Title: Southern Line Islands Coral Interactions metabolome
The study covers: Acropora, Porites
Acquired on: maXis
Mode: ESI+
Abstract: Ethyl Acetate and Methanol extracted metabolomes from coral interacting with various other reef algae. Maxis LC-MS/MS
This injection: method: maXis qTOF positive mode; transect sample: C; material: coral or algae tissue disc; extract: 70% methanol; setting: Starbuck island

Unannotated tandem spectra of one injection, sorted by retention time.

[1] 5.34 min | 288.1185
| peak | Product m/z | RelativeIntensity |
| --- | --- | --- |
| 1 | 183.069 | 100 |
| 2 | 237.100 | 59 |
| 3 | 201.079 | 49 |
| 4 | 219.090 | 44 |
| 5 | 200.940 | 41 |
| 6 | 214.113 | 39 |
| 7 | 171.103 | 38 |
| 8 | 146.987 | 37 |
| 9 | 153.813 | 37 |
| 10 | 147.078 | 36 |

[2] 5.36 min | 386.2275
| peak | Product m/z | RelativeIntensity |
| --- | --- | --- |
| 1 | 219.089 | 100 |
| 2 | 183.068 | 97 |
| 3 | 201.077 | 88 |
| 4 | 124.018 | 55 |
| 5 | 165.053 | 50 |
| 6 | 371.222 | 45 |
| 7 | 199.071 | 41 |
| 8 | 219.125 | 41 |
| 9 | 291.199 | 40 |
| 10 | 202.084 | 39 |

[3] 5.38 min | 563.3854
| peak | Product m/z | RelativeIntensity |
| --- | --- | --- |
| 1 | 87.060 | 100 |
| 2 | 303.138 | 79 |
| 3 | 349.168 | 79 |
| 4 | 435.976 | 79 |
| 5 | 185.058 | 74 |
| 6 | 396.855 | 74 |
| 7 | 370.152 | 72 |
| 8 | 394.851 | 72 |
| 9 | 439.842 | 72 |
| 10 | 202.126 | 69 |

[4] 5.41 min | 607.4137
| peak | Product m/z | RelativeIntensity |
| --- | --- | --- |
| 1 | 436.533 | 100 |
| 2 | 191.123 | 81 |
| 3 | 117.093 | 78 |
| 4 | 250.184 | 78 |
| 5 | 570.484 | 72 |
| 6 | 479.225 | 69 |
| 7 | 511.316 | 69 |
| 8 | 366.161 | 66 |
| 9 | 419.858 | 64 |
| 10 | 463.780 | 64 |

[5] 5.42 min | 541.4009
| peak | Product m/z | RelativeIntensity |
| --- | --- | --- |
| 1 | 395.481 | 100 |
| 2 | 405.225 | 50 |
| 3 | 441.496 | 47 |
| 4 | 451.473 | 46 |
| 5 | 265.115 | 43 |
| 6 | 424.488 | 40 |
| 7 | 445.831 | 40 |
| 8 | 193.120 | 36 |
| 9 | 370.819 | 36 |
| 10 | 489.502 | 35 |

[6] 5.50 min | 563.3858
| peak | Product m/z | RelativeIntensity |
| --- | --- | --- |
| 1 | 561.359 | 100 |
| 2 | 331.019 | 28 |
| 3 | 491.821 | 28 |
| 4 | 423.766 | 26 |
| 5 | 279.123 | 24 |
| 6 | 432.840 | 24 |
| 7 | 235.167 | 24 |
| 8 | 442.492 | 22 |
| 9 | 283.114 | 21 |
| 10 | 506.266 | 21 |

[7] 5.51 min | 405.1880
| peak | Product m/z | RelativeIntensity |
| --- | --- | --- |
| 1 | 350.039 | 100 |
| 2 | 361.935 | 91 |
| 3 | 161.100 | 83 |
| 4 | 327.404 | 77 |
| 5 | 179.069 | 71 |
| 6 | 252.077 | 70 |
| 7 | 403.316 | 70 |
| 8 | 271.980 | 68 |
| 9 | 339.760 | 68 |
| 10 | 358.961 | 68 |

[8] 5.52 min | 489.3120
| peak | Product m/z | RelativeIntensity |
| --- | --- | --- |
| 1 | 489.307 | 100 |
| 2 | 428.864 | 41 |
| 3 | 325.908 | 32 |
| 4 | 146.965 | 31 |
| 5 | 410.832 | 31 |
| 6 | 362.901 | 30 |
| 7 | 406.256 | 28 |
| 8 | 429.254 | 28 |
| 9 | 111.078 | 28 |
| 10 | 487.294 | 27 |

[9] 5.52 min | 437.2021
| peak | Product m/z | RelativeIntensity |
| --- | --- | --- |
| 1 | 393.153 | 100 |
| 2 | 242.283 | 89 |
| 3 | 252.099 | 89 |
| 4 | 191.905 | 85 |
| 5 | 197.168 | 80 |
| 6 | 321.397 | 74 |
| 7 | 283.125 | 72 |
| 8 | 169.996 | 69 |
| 9 | 250.162 | 69 |
| 10 | 330.893 | 69 |

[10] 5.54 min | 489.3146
| peak | Product m/z | RelativeIntensity |
| --- | --- | --- |
| 1 | 255.208 | 100 |
| 2 | 442.861 | 97 |
| 3 | 290.825 | 86 |
| 4 | 128.093 | 79 |
| 5 | 187.056 | 79 |
| 6 | 312.144 | 79 |
| 7 | 107.093 | 71 |
| 8 | 269.136 | 71 |
| 9 | 405.995 | 69 |
| 10 | 412.889 | 69 |

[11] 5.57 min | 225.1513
| peak | Product m/z | RelativeIntensity |
| --- | --- | --- |
| 1 | 138.965 | 100 |
| 2 | 149.022 | 82 |
| 3 | 122.958 | 42 |
| 4 | 173.953 | 42 |
| 5 | 148.967 | 41 |
| 6 | 140.962 | 38 |
| 7 | 121.011 | 36 |
| 8 | 158.973 | 36 |
| 9 | 184.974 | 36 |
| 10 | 156.969 | 35 |

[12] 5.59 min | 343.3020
| peak | Product m/z | RelativeIntensity |
| --- | --- | --- |
| 1 | 240.229 | 100 |
| 2 | 155.073 | 20 |
| 3 | 216.897 | 20 |
| 4 | 136.927 | 19 |
| 5 | 164.948 | 19 |
| 6 | 164.981 | 19 |
| 7 | 123.084 | 19 |
| 8 | 183.175 | 19 |
| 9 | 231.089 | 19 |
| 10 | 239.935 | 19 |

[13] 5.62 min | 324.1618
| peak | Product m/z | RelativeIntensity |
| --- | --- | --- |
| 1 | 303.006 | 100 |
| 2 | 263.890 | 92 |
| 3 | 189.002 | 82 |
| 4 | 175.110 | 77 |
| 5 | 177.099 | 70 |
| 6 | 270.061 | 70 |
| 7 | 155.107 | 69 |
| 8 | 250.890 | 69 |
| 9 | 113.043 | 66 |
| 10 | 135.054 | 66 |

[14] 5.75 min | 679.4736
| peak | Product m/z | RelativeIntensity |
| --- | --- | --- |
| 1 | 438.190 | 100 |
| 2 | 437.193 | 72 |
| 3 | 165.101 | 61 |
| 4 | 451.066 | 50 |
| 5 | 388.008 | 47 |
| 6 | 523.536 | 46 |
| 7 | 616.312 | 45 |
| 8 | 366.021 | 41 |
| 9 | 624.318 | 39 |
| 10 | 404.837 | 39 |

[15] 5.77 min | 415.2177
| peak | Product m/z | RelativeIntensity |
| --- | --- | --- |
| 1 | 119.085 | 100 |
| 2 | 317.179 | 37 |
| 3 | 156.045 | 36 |
| 4 | 121.092 | 34 |
| 5 | 319.889 | 34 |
| 6 | 117.072 | 32 |
| 7 | 192.107 | 32 |
| 8 | 237.186 | 29 |
| 9 | 265.108 | 28 |
| 10 | 51.923 | 28 |

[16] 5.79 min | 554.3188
| peak | Product m/z | RelativeIntensity |
| --- | --- | --- |
| 1 | 276.269 | 100 |
| 2 | 489.823 | 38 |
| 3 | 108.084 | 31 |
| 4 | 337.171 | 30 |
| 5 | 394.784 | 29 |
| 6 | 168.040 | 29 |
| 7 | 259.245 | 29 |
| 8 | 274.243 | 29 |
| 9 | 372.081 | 29 |
| 10 | 119.084 | 28 |

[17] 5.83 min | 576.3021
| peak | Product m/z | RelativeIntensity |
| --- | --- | --- |
| 1 | 283.019 | 100 |
| 2 | 478.908 | 25 |
| 3 | 116.085 | 21 |
| 4 | 133.088 | 21 |
| 5 | 452.102 | 20 |
| 6 | 516.266 | 20 |
| 7 | 455.264 | 18 |
| 8 | 259.150 | 17 |
| 9 | 422.223 | 17 |
| 10 | 412.061 | 16 |

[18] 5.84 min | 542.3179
| peak | Product m/z | RelativeIntensity |
| --- | --- | --- |
| 1 | 264.268 | 100 |
| 2 | 395.486 | 43 |
| 3 | 386.985 | 19 |
| 4 | 385.983 | 18 |
| 5 | 102.068 | 18 |
| 6 | 473.492 | 18 |
| 7 | 424.488 | 17 |
| 8 | 281.145 | 17 |
| 9 | 427.429 | 16 |
| 10 | 452.487 | 16 |

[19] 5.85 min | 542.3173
| peak | Product m/z | RelativeIntensity |
| --- | --- | --- |
| 1 | 264.268 | 100 |
| 2 | 376.363 | 20 |
| 3 | 442.995 | 20 |
| 4 | 257.088 | 19 |
| 5 | 282.283 | 18 |
| 6 | 303.103 | 18 |
| 7 | 395.487 | 18 |
| 8 | 401.002 | 18 |
| 9 | 356.661 | 17 |
| 10 | 357.669 | 16 |

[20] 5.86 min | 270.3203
| peak | Product m/z | RelativeIntensity |
| --- | --- | --- |
| 1 | 158.192 | 100 |
| 2 | 270.322 | 41 |
| 3 | 107.087 | 32 |
| 4 | 132.987 | 31 |
| 5 | 234.957 | 31 |
| 6 | 181.059 | 30 |
| 7 | 115.914 | 29 |
| 8 | 160.097 | 28 |
| 9 | 184.079 | 28 |
| 10 | 177.144 | 28 |

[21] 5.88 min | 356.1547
| peak | Product m/z | RelativeIntensity |
| --- | --- | --- |
| 1 | 275.122 | 100 |
| 2 | 228.058 | 88 |
| 3 | 311.063 | 88 |
| 4 | 194.095 | 65 |
| 5 | 293.051 | 60 |
| 6 | 219.049 | 50 |
| 7 | 156.037 | 40 |
| 8 | 294.059 | 40 |
| 9 | 314.162 | 36 |
| 10 | 297.053 | 31 |

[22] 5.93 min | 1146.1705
| peak | Product m/z | RelativeIntensity |
| --- | --- | --- |
| 1 | 225.145 | 100 |
| 2 | 943.989 | 74 |
| 3 | 855.246 | 40 |
| 4 | 1031.604 | 34 |
| 5 | 227.079 | 29 |
| 6 | 223.123 | 29 |
| 7 | 405.217 | 29 |
| 8 | 748.372 | 29 |
| 9 | 945.070 | 29 |
| 10 | 925.731 | 27 |

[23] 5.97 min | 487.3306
| peak | Product m/z | RelativeIntensity |
| --- | --- | --- |
| 1 | 487.324 | 100 |
| 2 | 381.294 | 14 |
| 3 | 368.885 | 12 |
| 4 | 444.857 | 12 |
| 5 | 325.158 | 12 |
| 6 | 217.199 | 11 |
| 7 | 408.851 | 11 |
| 8 | 400.292 | 11 |
| 9 | 158.968 | 11 |
| 10 | 464.248 | 11 |

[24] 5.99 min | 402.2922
| peak | Product m/z | RelativeIntensity |
| --- | --- | --- |
| 1 | 286.201 | 100 |
| 2 | 125.064 | 56 |
| 3 | 217.088 | 38 |
| 4 | 153.054 | 35 |
| 5 | 134.096 | 33 |
| 6 | 209.841 | 31 |
| 7 | 114.023 | 30 |
| 8 | 121.074 | 30 |
| 9 | 251.155 | 30 |
| 10 | 149.057 | 29 |

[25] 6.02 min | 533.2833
| peak | Product m/z | RelativeIntensity |
| --- | --- | --- |
| 1 | 192.118 | 100 |
| 2 | 235.130 | 91 |
| 3 | 401.938 | 86 |
| 4 | 405.498 | 86 |
| 5 | 420.201 | 81 |
| 6 | 134.994 | 76 |
| 7 | 153.000 | 76 |
| 8 | 202.123 | 76 |
| 9 | 256.077 | 76 |
| 10 | 391.201 | 76 |

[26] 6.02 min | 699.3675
| peak | Product m/z | RelativeIntensity |
| --- | --- | --- |
| 1 | 458.331 | 100 |
| 2 | 696.448 | 91 |
| 3 | 145.051 | 90 |
| 4 | 266.081 | 83 |
| 5 | 570.023 | 80 |
| 6 | 206.147 | 78 |
| 7 | 486.872 | 76 |
| 8 | 425.994 | 75 |
| 9 | 343.877 | 70 |
| 10 | 696.338 | 70 |

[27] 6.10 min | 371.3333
| peak | Product m/z | RelativeIntensity |
| --- | --- | --- |
| 1 | 268.262 | 100 |
| 2 | 230.989 | 15 |
| 3 | 269.266 | 14 |
| 4 | 293.083 | 13 |
| 5 | 291.905 | 13 |
| 6 | 316.275 | 13 |
| 7 | 167.033 | 13 |
| 8 | 185.012 | 13 |
| 9 | 189.010 | 13 |
| 10 | 279.083 | 13 |

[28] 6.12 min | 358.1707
| peak | Product m/z | RelativeIntensity |
| --- | --- | --- |
| 1 | 293.056 | 100 |
| 2 | 358.169 | 80 |
| 3 | 191.042 | 67 |
| 4 | 277.135 | 66 |
| 5 | 311.065 | 47 |
| 6 | 117.020 | 43 |
| 7 | 137.132 | 43 |
| 8 | 275.040 | 43 |
| 9 | 156.038 | 42 |
| 10 | 203.021 | 42 |

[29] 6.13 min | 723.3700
| peak | Product m/z | RelativeIntensity |
| --- | --- | --- |
| 1 | 723.361 | 100 |
| 2 | 438.193 | 35 |
| 3 | 437.193 | 35 |
| 4 | 436.234 | 30 |
| 5 | 537.822 | 29 |
| 6 | 347.663 | 28 |
| 7 | 558.741 | 27 |
| 8 | 600.046 | 27 |
| 9 | 439.199 | 26 |
| 10 | 378.253 | 25 |

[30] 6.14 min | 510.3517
| peak | Product m/z | RelativeIntensity |
| --- | --- | --- |
| 1 | 510.346 | 100 |
| 2 | 104.108 | 43 |
| 3 | 132.100 | 21 |
| 4 | 176.945 | 15 |
| 5 | 335.160 | 15 |
| 6 | 213.170 | 14 |
| 7 | 239.186 | 14 |
| 8 | 147.028 | 14 |
| 9 | 206.141 | 14 |
| 10 | 508.237 | 13 |

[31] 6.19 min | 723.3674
| peak | Product m/z | RelativeIntensity |
| --- | --- | --- |
| 1 | 723.360 | 100 |
| 2 | 533.272 | 43 |
| 3 | 358.675 | 42 |
| 4 | 185.099 | 40 |
| 5 | 595.968 | 38 |
| 6 | 466.863 | 37 |
| 7 | 229.045 | 35 |
| 8 | 580.133 | 35 |
| 9 | 249.030 | 34 |
| 10 | 119.048 | 33 |

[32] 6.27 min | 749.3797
| peak | Product m/z | RelativeIntensity |
| --- | --- | --- |
| 1 | 309.233 | 100 |
| 2 | 419.186 | 96 |
| 3 | 237.984 | 94 |
| 4 | 254.094 | 86 |
| 5 | 437.197 | 86 |
| 6 | 500.283 | 84 |
| 7 | 363.178 | 82 |
| 8 | 477.933 | 82 |
| 9 | 588.789 | 82 |
| 10 | 439.233 | 80 |

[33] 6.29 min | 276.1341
| peak | Product m/z | RelativeIntensity |
| --- | --- | --- |
| 1 | 112.993 | 100 |
| 2 | 131.002 | 85 |
| 3 | 234.950 | 78 |
| 4 | 216.941 | 73 |
| 5 | 217.076 | 55 |
| 6 | 227.018 | 52 |
| 7 | 163.087 | 50 |
| 8 | 234.905 | 48 |
| 9 | 100.097 | 46 |
| 10 | 185.012 | 46 |

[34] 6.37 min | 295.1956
| peak | Product m/z | RelativeIntensity |
| --- | --- | --- |
| 1 | 137.060 | 100 |
| 2 | 185.920 | 46 |
| 3 | 187.023 | 44 |
| 4 | 282.154 | 42 |
| 5 | 165.017 | 41 |
| 6 | 121.104 | 39 |
| 7 | 122.064 | 38 |
| 8 | 229.045 | 38 |
| 9 | 201.005 | 37 |
| 10 | 163.077 | 36 |

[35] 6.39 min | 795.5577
| peak | Product m/z | RelativeIntensity |
| --- | --- | --- |
| 1 | 380.218 | 100 |
| 2 | 688.848 | 96 |
| 3 | 537.301 | 91 |
| 4 | 652.584 | 87 |
| 5 | 627.520 | 85 |
| 6 | 745.050 | 80 |
| 7 | 587.292 | 78 |
| 8 | 687.887 | 78 |
| 9 | 272.164 | 76 |
| 10 | 363.216 | 76 |

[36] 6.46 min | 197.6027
| peak | Product m/z | RelativeIntensity |
| --- | --- | --- |
| 1 | 156.080 | 100 |
| 2 | 140.961 | 73 |
| 3 | 157.964 | 57 |
| 4 | 138.069 | 52 |
| 5 | 174.976 | 49 |
| 6 | 165.084 | 48 |
| 7 | 138.952 | 43 |
| 8 | 147.077 | 39 |
| 9 | 158.988 | 34 |
| 10 | 177.083 | 33 |

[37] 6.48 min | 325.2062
| peak | Product m/z | RelativeIntensity |
| --- | --- | --- |
| 1 | 209.118 | 100 |
| 2 | 153.052 | 37 |
| 3 | 210.123 | 35 |
| 4 | 115.043 | 24 |
| 5 | 156.078 | 24 |
| 6 | 191.106 | 23 |
| 7 | 228.967 | 22 |
| 8 | 133.005 | 22 |
| 9 | 237.115 | 22 |
| 10 | 163.035 | 20 |

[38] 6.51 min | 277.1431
| peak | Product m/z | RelativeIntensity |
| --- | --- | --- |
| 1 | 224.125 | 100 |
| 2 | 191.023 | 52 |
| 3 | 156.033 | 51 |
| 4 | 233.033 | 41 |
| 5 | 162.965 | 35 |
| 6 | 93.070 | 33 |
| 7 | 139.036 | 32 |
| 8 | 216.948 | 30 |
| 9 | 236.130 | 30 |
| 10 | 164.928 | 29 |

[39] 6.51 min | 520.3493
| peak | Product m/z | RelativeIntensity |
| --- | --- | --- |
| 1 | 184.073 | 100 |
| 2 | 104.109 | 33 |
| 3 | 520.348 | 20 |
| 4 | 185.078 | 18 |
| 5 | 236.150 | 13 |
| 6 | 196.083 | 12 |
| 7 | 392.199 | 12 |
| 8 | 405.242 | 12 |
| 9 | 166.057 | 12 |
| 10 | 443.410 | 12 |

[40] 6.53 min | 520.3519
| peak | Product m/z | RelativeIntensity |
| --- | --- | --- |
| 1 | 184.077 | 100 |
| 2 | 104.107 | 67 |
| 3 | 317.030 | 46 |
| 4 | 182.103 | 43 |
| 5 | 212.990 | 43 |
| 6 | 146.979 | 43 |
| 7 | 335.186 | 42 |
| 8 | 186.075 | 41 |
| 9 | 170.976 | 39 |
| 10 | 191.005 | 39 |

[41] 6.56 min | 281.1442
| peak | Product m/z | RelativeIntensity |
| --- | --- | --- |
| 1 | 224.130 | 100 |
| 2 | 134.996 | 30 |
| 3 | 193.954 | 27 |
| 4 | 196.087 | 26 |
| 5 | 209.113 | 23 |
| 6 | 178.014 | 23 |
| 7 | 184.109 | 22 |
| 8 | 109.069 | 21 |
| 9 | 105.029 | 20 |
| 10 | 133.100 | 20 |

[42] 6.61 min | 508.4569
| peak | Product m/z | RelativeIntensity |
| --- | --- | --- |
| 1 | 184.076 | 100 |
| 2 | 242.285 | 83 |
| 3 | 105.114 | 41 |
| 4 | 195.134 | 35 |
| 5 | 185.077 | 33 |
| 6 | 505.321 | 33 |
| 7 | 211.114 | 32 |
| 8 | 425.239 | 32 |
| 9 | 328.966 | 31 |
| 10 | 477.707 | 30 |

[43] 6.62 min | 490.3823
| peak | Product m/z | RelativeIntensity |
| --- | --- | --- |
| 1 | 490.375 | 100 |
| 2 | 132.102 | 67 |
| 3 | 104.107 | 58 |
| 4 | 197.040 | 22 |
| 5 | 385.050 | 18 |
| 6 | 259.102 | 18 |
| 7 | 165.918 | 17 |
| 8 | 205.220 | 17 |
| 9 | 219.207 | 17 |
| 10 | 276.109 | 16 |

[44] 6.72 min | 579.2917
| peak | Product m/z | RelativeIntensity |
| --- | --- | --- |
| 1 | 353.265 | 100 |
| 2 | 354.277 | 23 |
| 3 | 355.275 | 21 |
| 4 | 341.054 | 20 |
| 5 | 230.992 | 19 |
| 6 | 212.999 | 16 |
| 7 | 317.214 | 15 |
| 8 | 491.746 | 15 |
| 9 | 502.810 | 15 |
| 10 | 247.149 | 13 |

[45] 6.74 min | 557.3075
| peak | Product m/z | RelativeIntensity |
| --- | --- | --- |
| 1 | 313.273 | 100 |
| 2 | 95.089 | 70 |
| 3 | 331.285 | 45 |
| 4 | 239.241 | 40 |
| 5 | 448.174 | 29 |
| 6 | 393.251 | 29 |
| 7 | 160.154 | 27 |
| 8 | 222.235 | 27 |
| 9 | 176.990 | 26 |
| 10 | 555.300 | 26 |

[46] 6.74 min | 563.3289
| peak | Product m/z | RelativeIntensity |
| --- | --- | --- |
| 1 | 129.073 | 100 |
| 2 | 561.366 | 98 |
| 3 | 561.335 | 94 |
| 4 | 265.199 | 78 |
| 5 | 135.074 | 77 |
| 6 | 252.149 | 77 |
| 7 | 237.078 | 75 |
| 8 | 561.296 | 75 |
| 9 | 226.160 | 72 |
| 10 | 477.214 | 72 |

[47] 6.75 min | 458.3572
| peak | Product m/z | RelativeIntensity |
| --- | --- | --- |
| 1 | 342.267 | 100 |
| 2 | 286.201 | 78 |
| 3 | 230.138 | 66 |
| 4 | 417.235 | 50 |
| 5 | 343.266 | 27 |
| 6 | 418.235 | 26 |
| 7 | 172.146 | 21 |
| 8 | 259.948 | 19 |
| 9 | 306.947 | 19 |
| 10 | 129.070 | 18 |

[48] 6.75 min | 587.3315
| peak | Product m/z | RelativeIntensity |
| --- | --- | --- |
| 1 | 460.021 | 100 |
| 2 | 104.113 | 96 |
| 3 | 162.057 | 93 |
| 4 | 264.247 | 91 |
| 5 | 408.183 | 87 |
| 6 | 407.192 | 85 |
| 7 | 457.100 | 84 |
| 8 | 410.240 | 80 |
| 9 | 390.843 | 78 |
| 10 | 309.148 | 76 |

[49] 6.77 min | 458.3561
| peak | Product m/z | RelativeIntensity |
| --- | --- | --- |
| 1 | 342.265 | 100 |
| 2 | 230.139 | 69 |
| 3 | 287.204 | 62 |
| 4 | 286.203 | 54 |
| 5 | 343.266 | 54 |
| 6 | 149.130 | 39 |
| 7 | 417.234 | 37 |
| 8 | 350.158 | 32 |
| 9 | 337.278 | 31 |
| 10 | 286.989 | 30 |

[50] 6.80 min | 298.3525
| peak | Product m/z | RelativeIntensity |
| --- | --- | --- |
| 1 | 298.350 | 100 |
| 2 | 162.949 | 83 |
| 3 | 192.958 | 57 |
| 4 | 104.106 | 55 |
| 5 | 184.074 | 37 |
| 6 | 210.963 | 33 |
| 7 | 112.990 | 32 |
| 8 | 121.022 | 28 |
| 9 | 279.203 | 26 |
| 10 | 72.104 | 25 |

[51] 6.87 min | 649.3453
| peak | Product m/z | RelativeIntensity |
| --- | --- | --- |
| 1 | 389.306 | 100 |
| 2 | 189.162 | 41 |
| 3 | 390.311 | 39 |
| 4 | 155.010 | 37 |
| 5 | 317.063 | 36 |
| 6 | 159.115 | 35 |
| 7 | 337.164 | 31 |
| 8 | 315.259 | 29 |
| 9 | 297.264 | 27 |
| 10 | 156.095 | 25 |

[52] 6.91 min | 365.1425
| peak | Product m/z | RelativeIntensity |
| --- | --- | --- |
| 1 | 131.082 | 100 |
| 2 | 347.256 | 86 |
| 3 | 113.030 | 64 |
| 4 | 249.137 | 63 |
| 5 | 104.103 | 61 |
| 6 | 162.942 | 59 |
| 7 | 187.146 | 58 |
| 8 | 143.955 | 57 |
| 9 | 182.094 | 57 |
| 10 | 291.039 | 57 |

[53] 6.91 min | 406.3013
| peak | Product m/z | RelativeIntensity |
| --- | --- | --- |
| 1 | 220.095 | 100 |
| 2 | 236.151 | 90 |
| 3 | 346.140 | 81 |
| 4 | 264.172 | 77 |
| 5 | 325.193 | 77 |
| 6 | 370.278 | 77 |
| 7 | 217.108 | 76 |
| 8 | 333.224 | 76 |
| 9 | 181.121 | 73 |
| 10 | 305.119 | 71 |

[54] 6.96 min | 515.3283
| peak | Product m/z | RelativeIntensity |
| --- | --- | --- |
| 1 | 353.267 | 100 |
| 2 | 122.044 | 82 |
| 3 | 376.332 | 82 |
| 4 | 358.216 | 79 |
| 5 | 455.209 | 79 |
| 6 | 487.193 | 78 |
| 7 | 429.163 | 75 |
| 8 | 130.117 | 71 |
| 9 | 123.049 | 69 |
| 10 | 460.499 | 69 |

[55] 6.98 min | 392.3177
| peak | Product m/z | RelativeIntensity |
| --- | --- | --- |
| 1 | 149.023 | 100 |
| 2 | 274.850 | 34 |
| 3 | 219.022 | 33 |
| 4 | 273.990 | 32 |
| 5 | 117.070 | 32 |
| 6 | 265.112 | 32 |
| 7 | 298.836 | 32 |
| 8 | 359.361 | 31 |
| 9 | 163.072 | 31 |
| 10 | 222.146 | 31 |

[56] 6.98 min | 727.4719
| peak | Product m/z | RelativeIntensity |
| --- | --- | --- |
| 1 | 727.461 | 100 |
| 2 | 434.242 | 12 |
| 3 | 435.208 | 11 |
| 4 | 385.960 | 11 |
| 5 | 287.249 | 10 |
| 6 | 366.147 | 10 |
| 7 | 304.126 | 10 |
| 8 | 508.881 | 10 |
| 9 | 153.052 | 9 |
| 10 | 458.161 | 9 |

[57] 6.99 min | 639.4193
| peak | Product m/z | RelativeIntensity |
| --- | --- | --- |
| 1 | 301.138 | 100 |
| 2 | 221.115 | 93 |
| 3 | 366.143 | 79 |
| 4 | 365.141 | 68 |
| 5 | 281.049 | 66 |
| 6 | 363.808 | 63 |
| 7 | 635.809 | 59 |
| 8 | 335.223 | 58 |
| 9 | 421.516 | 57 |
| 10 | 181.126 | 52 |

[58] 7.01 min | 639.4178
| peak | Product m/z | RelativeIntensity |
| --- | --- | --- |
| 1 | 363.187 | 100 |
| 2 | 506.750 | 90 |
| 3 | 157.129 | 87 |
| 4 | 598.380 | 87 |
| 5 | 579.296 | 82 |
| 6 | 125.073 | 80 |
| 7 | 420.177 | 78 |
| 8 | 593.332 | 77 |
| 9 | 294.140 | 75 |
| 10 | 332.890 | 75 |

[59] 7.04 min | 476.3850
| peak | Product m/z | RelativeIntensity |
| --- | --- | --- |
| 1 | 339.290 | 100 |
| 2 | 474.378 | 32 |
| 3 | 236.151 | 26 |
| 4 | 337.025 | 26 |
| 5 | 109.104 | 24 |
| 6 | 181.051 | 24 |
| 7 | 267.027 | 24 |
| 8 | 351.164 | 24 |
| 9 | 178.168 | 23 |
| 10 | 209.133 | 23 |

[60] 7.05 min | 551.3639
| peak | Product m/z | RelativeIntensity |
| --- | --- | --- |
| 1 | 551.356 | 100 |
| 2 | 215.022 | 11 |
| 3 | 301.144 | 11 |
| 4 | 184.079 | 11 |
| 5 | 207.097 | 11 |
| 6 | 293.169 | 11 |
| 7 | 297.241 | 10 |
| 8 | 149.091 | 10 |
| 9 | 155.063 | 9 |
| 10 | 257.168 | 9 |

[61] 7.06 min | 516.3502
| peak | Product m/z | RelativeIntensity |
| --- | --- | --- |
| 1 | 457.267 | 100 |
| 2 | 458.272 | 97 |
| 3 | 459.282 | 84 |
| 4 | 104.108 | 75 |
| 5 | 146.981 | 51 |
| 6 | 135.118 | 30 |
| 7 | 288.177 | 27 |
| 8 | 447.299 | 27 |
| 9 | 311.062 | 27 |
| 10 | 328.161 | 26 |

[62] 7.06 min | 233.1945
| peak | Product m/z | RelativeIntensity |
| --- | --- | --- |
| 1 | 217.160 | 100 |
| 2 | 203.142 | 69 |
| 3 | 233.191 | 55 |
| 4 | 137.029 | 49 |
| 5 | 201.130 | 48 |
| 6 | 202.136 | 44 |
| 7 | 119.083 | 40 |
| 8 | 166.077 | 39 |
| 9 | 135.079 | 38 |
| 10 | 184.128 | 38 |

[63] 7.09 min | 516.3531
| peak | Product m/z | RelativeIntensity |
| --- | --- | --- |
| 1 | 457.272 | 100 |
| 2 | 104.106 | 67 |
| 3 | 459.280 | 63 |
| 4 | 301.140 | 57 |
| 5 | 265.251 | 38 |
| 6 | 163.151 | 31 |
| 7 | 458.263 | 28 |
| 8 | 460.290 | 25 |
| 9 | 231.162 | 23 |
| 10 | 513.335 | 22 |

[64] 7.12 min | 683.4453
| peak | Product m/z | RelativeIntensity |
| --- | --- | --- |
| 1 | 301.159 | 100 |
| 2 | 681.415 | 97 |
| 3 | 640.308 | 87 |
| 4 | 323.219 | 86 |
| 5 | 406.269 | 84 |
| 6 | 597.124 | 83 |
| 7 | 311.115 | 80 |
| 8 | 133.102 | 78 |
| 9 | 597.076 | 77 |
| 10 | 257.072 | 73 |

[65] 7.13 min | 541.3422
| peak | Product m/z | RelativeIntensity |
| --- | --- | --- |
| 1 | 541.337 | 100 |
| 2 | 270.316 | 19 |
| 3 | 104.109 | 12 |
| 4 | 451.488 | 11 |
| 5 | 409.971 | 11 |
| 6 | 121.103 | 10 |
| 7 | 433.483 | 10 |
| 8 | 241.008 | 10 |
| 9 | 314.123 | 10 |
| 10 | 273.700 | 9 |

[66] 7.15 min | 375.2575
| peak | Product m/z | RelativeIntensity |
| --- | --- | --- |
| 1 | 219.173 | 100 |
| 2 | 171.979 | 96 |
| 3 | 249.131 | 96 |
| 4 | 199.121 | 94 |
| 5 | 95.085 | 90 |
| 6 | 271.085 | 90 |
| 7 | 327.351 | 90 |
| 8 | 298.963 | 85 |
| 9 | 243.176 | 81 |
| 10 | 227.200 | 79 |

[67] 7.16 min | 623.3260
| peak | Product m/z | RelativeIntensity |
| --- | --- | --- |
| 1 | 283.019 | 100 |
| 2 | 341.305 | 69 |
| 3 | 443.253 | 69 |
| 4 | 265.007 | 37 |
| 5 | 461.266 | 32 |
| 6 | 270.319 | 27 |
| 7 | 621.377 | 26 |
| 8 | 271.318 | 24 |
| 9 | 546.330 | 24 |
| 10 | 357.065 | 22 |

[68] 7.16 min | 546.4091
| peak | Product m/z | RelativeIntensity |
| --- | --- | --- |
| 1 | 133.085 | 100 |
| 2 | 461.264 | 66 |
| 3 | 121.064 | 36 |
| 4 | 207.999 | 35 |
| 5 | 443.243 | 35 |
| 6 | 177.108 | 34 |
| 7 | 291.232 | 29 |
| 8 | 270.319 | 28 |
| 9 | 247.201 | 28 |
| 10 | 165.087 | 28 |

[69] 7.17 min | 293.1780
| peak | Product m/z | RelativeIntensity |
| --- | --- | --- |
| 1 | 182.043 | 100 |
| 2 | 160.132 | 58 |
| 3 | 249.184 | 53 |
| 4 | 291.134 | 53 |
| 5 | 170.913 | 51 |
| 6 | 143.020 | 49 |
| 7 | 183.042 | 46 |
| 8 | 192.960 | 45 |
| 9 | 270.021 | 45 |
| 10 | 149.980 | 44 |

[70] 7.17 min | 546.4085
| peak | Product m/z | RelativeIntensity |
| --- | --- | --- |
| 1 | 341.304 | 100 |
| 2 | 461.263 | 86 |
| 3 | 486.291 | 45 |
| 4 | 462.265 | 43 |
| 5 | 209.114 | 40 |
| 6 | 207.996 | 40 |
| 7 | 293.169 | 39 |
| 8 | 343.306 | 39 |
| 9 | 292.235 | 35 |
| 10 | 342.296 | 34 |

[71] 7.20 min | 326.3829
| peak | Product m/z | RelativeIntensity |
| --- | --- | --- |
| 1 | 186.223 | 100 |
| 2 | 184.202 | 75 |
| 3 | 194.917 | 46 |
| 4 | 223.075 | 43 |
| 5 | 268.290 | 43 |
| 6 | 172.954 | 39 |
| 7 | 198.136 | 36 |
| 8 | 154.943 | 35 |
| 9 | 187.231 | 35 |
| 10 | 299.868 | 35 |

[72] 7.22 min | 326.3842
| peak | Product m/z | RelativeIntensity |
| --- | --- | --- |
| 1 | 186.221 | 100 |
| 2 | 273.894 | 23 |
| 3 | 188.146 | 21 |
| 4 | 148.082 | 20 |
| 5 | 261.861 | 18 |
| 6 | 95.085 | 17 |
| 7 | 127.073 | 17 |
| 8 | 145.015 | 17 |
| 9 | 154.028 | 16 |
| 10 | 136.934 | 16 |

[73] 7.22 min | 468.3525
| peak | Product m/z | RelativeIntensity |
| --- | --- | --- |
| 1 | 98.985 | 100 |
| 2 | 294.316 | 39 |
| 3 | 335.962 | 37 |
| 4 | 204.931 | 36 |
| 5 | 135.116 | 35 |
| 6 | 296.843 | 35 |
| 7 | 385.276 | 35 |
| 8 | 281.252 | 34 |
| 9 | 397.291 | 34 |
| 10 | 279.196 | 34 |

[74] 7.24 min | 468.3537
| peak | Product m/z | RelativeIntensity |
| --- | --- | --- |
| 1 | 294.317 | 100 |
| 2 | 173.025 | 48 |
| 3 | 142.029 | 47 |
| 4 | 312.331 | 44 |
| 5 | 155.012 | 32 |
| 6 | 98.983 | 28 |
| 7 | 281.793 | 24 |
| 8 | 133.097 | 23 |
| 9 | 315.080 | 23 |
| 10 | 157.169 | 23 |

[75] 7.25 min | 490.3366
| peak | Product m/z | RelativeIntensity |
| --- | --- | --- |
| 1 | 447.284 | 100 |
| 2 | 448.287 | 42 |
| 3 | 367.321 | 30 |
| 4 | 429.269 | 20 |
| 5 | 176.994 | 16 |
| 6 | 487.361 | 15 |
| 7 | 427.260 | 14 |
| 8 | 446.280 | 12 |
| 9 | 120.965 | 12 |
| 10 | 488.360 | 11 |

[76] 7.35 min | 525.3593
| peak | Product m/z | RelativeIntensity |
| --- | --- | --- |
| 1 | 341.305 | 100 |
| 2 | 184.072 | 99 |
| 3 | 522.338 | 86 |
| 4 | 52.899 | 53 |
| 5 | 265.167 | 48 |
| 6 | 342.123 | 48 |
| 7 | 406.268 | 46 |
| 8 | 288.123 | 44 |
| 9 | 177.112 | 43 |
| 10 | 274.138 | 43 |

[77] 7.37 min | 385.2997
| peak | Product m/z | RelativeIntensity |
| --- | --- | --- |
| 1 | 137.060 | 100 |
| 2 | 126.099 | 71 |
| 3 | 214.069 | 66 |
| 4 | 109.060 | 61 |
| 5 | 192.960 | 61 |
| 6 | 107.084 | 58 |
| 7 | 294.919 | 58 |
| 8 | 315.208 | 58 |
| 9 | 294.871 | 57 |
| 10 | 301.245 | 56 |

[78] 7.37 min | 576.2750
| peak | Product m/z | RelativeIntensity |
| --- | --- | --- |
| 1 | 374.223 | 100 |
| 2 | 372.226 | 91 |
| 3 | 373.229 | 20 |
| 4 | 375.224 | 19 |
| 5 | 390.232 | 13 |
| 6 | 392.234 | 12 |
| 7 | 198.053 | 11 |
| 8 | 526.220 | 10 |
| 9 | 544.246 | 8 |
| 10 | 155.011 | 6 |

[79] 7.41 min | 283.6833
| peak | Product m/z | RelativeIntensity |
| --- | --- | --- |
| 1 | 133.060 | 100 |
| 2 | 192.961 | 79 |
| 3 | 136.124 | 69 |
| 4 | 131.002 | 67 |
| 5 | 247.162 | 65 |
| 6 | 248.079 | 62 |
| 7 | 233.893 | 61 |
| 8 | 186.077 | 60 |
| 9 | 263.116 | 60 |
| 10 | 268.310 | 57 |

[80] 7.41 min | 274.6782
| peak | Product m/z | RelativeIntensity |
| --- | --- | --- |
| 1 | 184.072 | 100 |
| 2 | 136.934 | 56 |
| 3 | 112.993 | 43 |
| 4 | 180.960 | 39 |
| 5 | 162.948 | 32 |
| 6 | 210.971 | 27 |
| 7 | 104.109 | 27 |
| 8 | 154.940 | 20 |
| 9 | 130.026 | 18 |
| 10 | 254.991 | 18 |

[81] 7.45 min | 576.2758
| peak | Product m/z | RelativeIntensity |
| --- | --- | --- |
| 1 | 374.220 | 100 |
| 2 | 372.223 | 77 |
| 3 | 309.202 | 51 |
| 4 | 390.234 | 40 |
| 5 | 392.231 | 30 |
| 6 | 373.220 | 25 |
| 7 | 519.302 | 22 |
| 8 | 277.178 | 20 |
| 9 | 532.369 | 20 |
| 10 | 380.245 | 20 |

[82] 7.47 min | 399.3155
| peak | Product m/z | RelativeIntensity |
| --- | --- | --- |
| 1 | 154.942 | 100 |
| 2 | 169.071 | 93 |
| 3 | 237.229 | 88 |
| 4 | 315.190 | 88 |
| 5 | 127.012 | 83 |
| 6 | 252.127 | 83 |
| 7 | 132.100 | 81 |
| 8 | 190.136 | 81 |
| 9 | 133.100 | 79 |
| 10 | 133.065 | 78 |

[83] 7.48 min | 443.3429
| peak | Product m/z | RelativeIntensity |
| --- | --- | --- |
| 1 | 105.067 | 100 |
| 2 | 137.101 | 98 |
| 3 | 203.129 | 97 |
| 4 | 287.231 | 93 |
| 5 | 181.120 | 92 |
| 6 | 177.130 | 90 |
| 7 | 441.437 | 88 |
| 8 | 181.059 | 86 |
| 9 | 159.048 | 81 |
| 10 | 337.065 | 81 |

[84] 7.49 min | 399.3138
| peak | Product m/z | RelativeIntensity |
| --- | --- | --- |
| 1 | 62.885 | 100 |
| 2 | 195.058 | 96 |
| 3 | 205.162 | 94 |
| 4 | 286.315 | 94 |
| 5 | 179.112 | 90 |
| 6 | 111.082 | 87 |
| 7 | 153.048 | 87 |
| 8 | 293.148 | 87 |
| 9 | 181.050 | 85 |
| 10 | 290.217 | 85 |

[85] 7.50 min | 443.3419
| peak | Product m/z | RelativeIntensity |
| --- | --- | --- |
| 1 | 287.913 | 100 |
| 2 | 280.155 | 87 |
| 3 | 284.173 | 73 |
| 4 | 385.213 | 73 |
| 5 | 154.092 | 72 |
| 6 | 263.129 | 69 |
| 7 | 277.138 | 68 |
| 8 | 344.062 | 68 |
| 9 | 317.661 | 66 |
| 10 | 153.061 | 65 |

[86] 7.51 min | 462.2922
| peak | Product m/z | RelativeIntensity |
| --- | --- | --- |
| 1 | 402.261 | 100 |
| 2 | 208.134 | 90 |
| 3 | 248.126 | 75 |
| 4 | 350.155 | 70 |
| 5 | 460.262 | 64 |
| 6 | 117.091 | 57 |
| 7 | 147.124 | 56 |
| 8 | 306.125 | 55 |
| 9 | 400.245 | 55 |
| 10 | 230.119 | 51 |

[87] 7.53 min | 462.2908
| peak | Product m/z | RelativeIntensity |
| --- | --- | --- |
| 1 | 350.154 | 100 |
| 2 | 400.246 | 63 |
| 3 | 208.133 | 53 |
| 4 | 460.270 | 53 |
| 5 | 248.133 | 46 |
| 6 | 209.140 | 43 |
| 7 | 402.258 | 39 |
| 8 | 202.120 | 37 |
| 9 | 124.076 | 37 |
| 10 | 403.256 | 34 |

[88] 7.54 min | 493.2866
| peak | Product m/z | RelativeIntensity |
| --- | --- | --- |
| 1 | 433.259 | 100 |
| 2 | 321.128 | 91 |
| 3 | 376.258 | 87 |
| 4 | 434.256 | 76 |
| 5 | 123.049 | 75 |
| 6 | 491.338 | 72 |
| 7 | 228.997 | 65 |
| 8 | 364.986 | 62 |
| 9 | 217.085 | 57 |
| 10 | 365.214 | 57 |

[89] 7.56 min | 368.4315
| peak | Product m/z | RelativeIntensity |
| --- | --- | --- |
| 1 | 256.301 | 100 |
| 2 | 156.175 | 32 |
| 3 | 148.115 | 31 |
| 4 | 257.305 | 26 |
| 5 | 157.177 | 21 |
| 6 | 121.104 | 20 |
| 7 | 101.951 | 20 |
| 8 | 173.082 | 18 |
| 9 | 236.215 | 18 |
| 10 | 329.251 | 18 |

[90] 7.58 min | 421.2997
| peak | Product m/z | RelativeIntensity |
| --- | --- | --- |
| 1 | 250.145 | 100 |
| 2 | 419.276 | 86 |
| 3 | 367.197 | 41 |
| 4 | 131.004 | 34 |
| 5 | 238.165 | 34 |
| 6 | 369.219 | 34 |
| 7 | 403.287 | 32 |
| 8 | 121.096 | 30 |
| 9 | 262.181 | 30 |
| 10 | 373.318 | 29 |

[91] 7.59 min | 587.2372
| peak | Product m/z | RelativeIntensity |
| --- | --- | --- |
| 1 | 484.215 | 100 |
| 2 | 527.204 | 81 |
| 3 | 416.282 | 69 |
| 4 | 585.384 | 66 |
| 5 | 170.934 | 64 |
| 6 | 368.225 | 64 |
| 7 | 511.227 | 61 |
| 8 | 278.067 | 58 |
| 9 | 559.792 | 58 |
| 10 | 562.347 | 57 |

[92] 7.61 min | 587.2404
| peak | Product m/z | RelativeIntensity |
| --- | --- | --- |
| 1 | 545.257 | 100 |
| 2 | 558.265 | 100 |
| 3 | 511.216 | 90 |
| 4 | 527.212 | 88 |
| 5 | 367.199 | 81 |
| 6 | 376.042 | 78 |
| 7 | 130.013 | 74 |
| 8 | 478.322 | 71 |
| 9 | 306.362 | 70 |
| 10 | 211.129 | 68 |

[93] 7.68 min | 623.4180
| peak | Product m/z | RelativeIntensity |
| --- | --- | --- |
| 1 | 621.398 | 100 |
| 2 | 345.227 | 63 |
| 3 | 531.346 | 61 |
| 4 | 377.222 | 60 |
| 5 | 621.342 | 58 |
| 6 | 267.189 | 55 |
| 7 | 300.683 | 55 |
| 8 | 605.396 | 55 |
| 9 | 514.960 | 50 |
| 10 | 411.988 | 45 |

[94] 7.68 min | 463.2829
| peak | Product m/z | RelativeIntensity |
| --- | --- | --- |
| 1 | 402.254 | 100 |
| 2 | 461.231 | 84 |
| 3 | 225.039 | 78 |
| 4 | 209.115 | 73 |
| 5 | 223.062 | 67 |
| 6 | 461.312 | 65 |
| 7 | 403.259 | 64 |
| 8 | 382.037 | 58 |
| 9 | 125.022 | 57 |
| 10 | 135.091 | 56 |

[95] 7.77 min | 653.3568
| peak | Product m/z | RelativeIntensity |
| --- | --- | --- |
| 1 | 653.347 | 100 |
| 2 | 374.305 | 59 |
| 3 | 549.327 | 53 |
| 4 | 104.108 | 42 |
| 5 | 635.335 | 42 |
| 6 | 574.361 | 39 |
| 7 | 593.318 | 38 |
| 8 | 609.350 | 35 |
| 9 | 184.969 | 31 |
| 10 | 557.307 | 31 |

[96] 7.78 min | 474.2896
| peak | Product m/z | RelativeIntensity |
| --- | --- | --- |
| 1 | 362.163 | 100 |
| 2 | 202.122 | 64 |
| 3 | 238.148 | 40 |
| 4 | 302.136 | 35 |
| 5 | 220.132 | 33 |
| 6 | 170.092 | 29 |
| 7 | 354.238 | 28 |
| 8 | 293.186 | 25 |
| 9 | 193.082 | 24 |
| 10 | 275.164 | 24 |

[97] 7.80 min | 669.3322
| peak | Product m/z | RelativeIntensity |
| --- | --- | --- |
| 1 | 331.230 | 100 |
| 2 | 361.275 | 92 |
| 3 | 99.044 | 87 |
| 4 | 309.145 | 85 |
| 5 | 519.291 | 83 |
| 6 | 611.347 | 83 |
| 7 | 277.119 | 81 |
| 8 | 374.321 | 81 |
| 9 | 665.440 | 81 |
| 10 | 408.252 | 79 |

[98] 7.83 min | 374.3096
| peak | Product m/z | RelativeIntensity |
| --- | --- | --- |
| 1 | 223.068 | 100 |
| 2 | 262.146 | 97 |
| 3 | 318.197 | 82 |
| 4 | 172.089 | 81 |
| 5 | 192.145 | 81 |
| 6 | 135.051 | 79 |
| 7 | 144.089 | 76 |
| 8 | 262.877 | 75 |
| 9 | 229.117 | 74 |
| 10 | 331.226 | 74 |

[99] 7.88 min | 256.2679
| peak | Product m/z | RelativeIntensity |
| --- | --- | --- |
| 1 | 256.264 | 100 |
| 2 | 116.104 | 65 |
| 3 | 254.135 | 40 |
| 4 | 107.035 | 39 |
| 5 | 123.079 | 39 |
| 6 | 216.926 | 36 |
| 7 | 208.023 | 34 |
| 8 | 176.977 | 33 |
| 9 | 95.091 | 32 |
| 10 | 125.102 | 32 |

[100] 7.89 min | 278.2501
| peak | Product m/z | RelativeIntensity |
| --- | --- | --- |
| 1 | 149.025 | 100 |
| 2 | 119.087 | 35 |
| 3 | 151.027 | 35 |
| 4 | 163.963 | 34 |
| 5 | 224.123 | 34 |
| 6 | 150.028 | 33 |
| 7 | 112.990 | 32 |
| 8 | 124.082 | 32 |
| 9 | 145.089 | 32 |
| 10 | 112.061 | 31 |
